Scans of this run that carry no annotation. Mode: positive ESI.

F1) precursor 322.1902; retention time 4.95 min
140.046 (70); 143.062 (999); 144.067 (112); 155.063 (168); 157.079 (95); 171.094 (67); 181.080 (235); 185.112 (205); 199.094 (420); 213.110 (226)

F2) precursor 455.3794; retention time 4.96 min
112.049 (87); 116.044 (533); 140.044 (94); 158.060 (535); 205.068 (251); 380.309 (468); 381.307 (79); 398.319 (999); 399.321 (157); 455.379 (93)

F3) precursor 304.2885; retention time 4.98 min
91.025 (978); 92.028 (58); 143.063 (68); 157.079 (59); 158.082 (10); 185.112 (33); 212.220 (999); 213.112 (36); 213.223 (123); 304.288 (713)

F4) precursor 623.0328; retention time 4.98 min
331.945 (103); 393.965 (195); 413.970 (94); 415.963 (94); 455.983 (154); 475.989 (192); 477.984 (292); 540.003 (756); 558.014 (270); 623.031 (999)

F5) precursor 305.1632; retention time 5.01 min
91.025 (827); 129.046 (86); 143.062 (639); 157.078 (370); 171.060 (119); 171.097 (101); 185.114 (209); 212.221 (999); 213.110 (146); 213.223 (100)

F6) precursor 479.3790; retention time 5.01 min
95.057 (64); 136.049 (56); 140.046 (144); 147.091 (48); 151.085 (59); 180.045 (67); 420.302 (999); 421.308 (292); 477.246 (54); 477.319 (54)

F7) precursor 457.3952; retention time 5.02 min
70.034 (54); 88.047 (33); 112.049 (56); 116.044 (453); 158.059 (264); 380.309 (200); 381.312 (52); 398.319 (428); 399.323 (109); 457.395 (999)

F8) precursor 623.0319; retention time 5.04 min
289.931 (73); 393.964 (200); 413.969 (126); 415.965 (113); 455.983 (156); 475.990 (178); 477.985 (329); 540.004 (760); 558.013 (282); 623.031 (999)

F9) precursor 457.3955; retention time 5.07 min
116.045 (504); 140.046 (119); 158.059 (295); 175.126 (76); 380.309 (222); 396.303 (138); 398.319 (393); 399.323 (90); 455.379 (459); 457.396 (999)

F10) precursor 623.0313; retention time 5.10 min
331.946 (79); 393.964 (159); 413.973 (93); 455.983 (132); 475.990 (171); 477.986 (267); 540.004 (850); 541.004 (86); 558.015 (254); 623.030 (999)

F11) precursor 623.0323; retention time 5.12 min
331.947 (93); 393.961 (208); 413.971 (100); 415.964 (129); 455.982 (186); 475.991 (168); 477.988 (345); 540.004 (969); 558.014 (294); 623.032 (999)

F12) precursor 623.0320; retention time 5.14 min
133.062 (103); 233.174 (88); 277.203 (106); 393.965 (159); 455.982 (129); 475.989 (149); 477.986 (265); 540.003 (745); 558.015 (208); 623.032 (999)

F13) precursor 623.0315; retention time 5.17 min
331.942 (88); 393.965 (168); 415.968 (127); 455.982 (181); 475.991 (186); 477.986 (324); 540.003 (871); 541.005 (106); 558.016 (247); 623.030 (999)

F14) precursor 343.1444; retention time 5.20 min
91.025 (116); 95.057 (80); 105.007 (999); 106.009 (138); 119.059 (92); 137.109 (70); 147.056 (58); 163.054 (740); 164.055 (55); 341.196 (81)

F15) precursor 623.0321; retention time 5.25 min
331.945 (126); 393.965 (141); 413.970 (104); 415.965 (138); 475.990 (173); 477.986 (305); 540.003 (861); 541.007 (109); 558.013 (243); 623.031 (999)

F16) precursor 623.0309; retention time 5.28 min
393.962 (187); 413.970 (91); 415.967 (152); 455.980 (122); 475.988 (186); 477.986 (301); 540.004 (856); 541.010 (114); 558.014 (263); 623.033 (999)

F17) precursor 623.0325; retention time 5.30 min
351.951 (93); 393.964 (229); 413.971 (119); 415.967 (121); 455.982 (134); 475.988 (166); 477.986 (320); 540.004 (847); 558.016 (273); 623.030 (999)

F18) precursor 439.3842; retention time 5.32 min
83.055 (51); 116.045 (65); 135.093 (52); 191.087 (166); 265.239 (196); 334.301 (50); 336.316 (78); 380.308 (999); 381.311 (240); 439.384 (884)

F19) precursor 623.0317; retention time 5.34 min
331.943 (110); 393.964 (190); 413.969 (99); 415.966 (107); 455.984 (161); 475.988 (152); 477.984 (289); 540.003 (757); 558.012 (238); 623.031 (999)

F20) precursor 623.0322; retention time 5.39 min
331.942 (115); 393.966 (117); 415.967 (104); 455.983 (191); 475.988 (149); 477.983 (316); 540.003 (893); 541.007 (108); 558.014 (260); 623.032 (999)

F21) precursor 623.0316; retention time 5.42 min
393.966 (114); 413.975 (117); 415.965 (110); 455.982 (153); 475.990 (172); 477.985 (305); 540.005 (839); 541.003 (121); 558.017 (250); 623.032 (999)

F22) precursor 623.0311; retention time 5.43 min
351.951 (94); 393.963 (157); 413.969 (103); 415.967 (128); 455.985 (157); 475.989 (200); 477.985 (306); 540.004 (999); 558.013 (313); 623.031 (908)

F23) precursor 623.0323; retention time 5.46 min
331.944 (76); 393.962 (228); 413.969 (110); 415.966 (145); 455.981 (157); 475.991 (216); 477.985 (332); 540.004 (879); 558.015 (289); 623.032 (999)

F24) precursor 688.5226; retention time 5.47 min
89.030 (521); 133.061 (999); 134.064 (81); 164.044 (73); 177.093 (522); 221.126 (119); 343.217 (68); 365.097 (102); 503.302 (313); 504.303 (82)

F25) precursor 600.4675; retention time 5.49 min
87.014 (54); 89.030 (616); 133.062 (999); 134.066 (75); 177.092 (478); 221.121 (51); 265.153 (43); 371.221 (59); 415.246 (414); 416.250 (102)

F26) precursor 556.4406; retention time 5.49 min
89.030 (526); 133.062 (999); 134.065 (66); 177.092 (480); 178.096 (67); 221.121 (99); 283.164 (62); 327.190 (48); 371.219 (479); 372.224 (121)

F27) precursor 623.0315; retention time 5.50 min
321.230 (99); 393.963 (154); 413.973 (103); 415.965 (144); 455.983 (117); 475.989 (152); 477.984 (279); 540.004 (789); 558.013 (235); 623.032 (999)

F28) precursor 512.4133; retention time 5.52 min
89.030 (419); 133.062 (999); 177.091 (308); 221.120 (50); 239.137 (62); 283.164 (47); 327.191 (396); 328.194 (79); 509.277 (102); 510.276 (50)

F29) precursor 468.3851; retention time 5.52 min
89.031 (697); 90.036 (44); 133.062 (999); 134.065 (77); 177.092 (368); 195.105 (67); 239.134 (100); 283.162 (513); 284.168 (72); 343.212 (53)

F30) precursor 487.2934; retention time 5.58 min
263.033 (350); 264.037 (104); 319.100 (786); 320.104 (191); 375.163 (999); 376.167 (254); 377.175 (39); 393.177 (34); 431.227 (172); 487.288 (32)

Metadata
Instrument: impact HD
Preparation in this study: Culture on ISP2 agar 4 days, extracted with 50% MeOH/water, freeze-dried and resuspended; UltiMate 3000 UPLC, Kinetex 1.7 um C18 column, Bruker Maxis Impact Q-TOF, ESI positive.
Study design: Amycolatopsis sp. AA4 was grown on ISP2 agar and extracted to profile its metabolites by LC-MS/MS. Culture extracts are run alongside uninoculated medium controls, analysis blanks and pooled QC samples.
Medium: ISP2 agar
Run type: medium control
Method: C18 reversed phase, positive ESI, Q-TOF (impact HD)
Extract: 50% methanol in water
Study: Amycolatopsis sp AA4 - small dataset
Keywords: Amycolatopsis, Actinobacteria
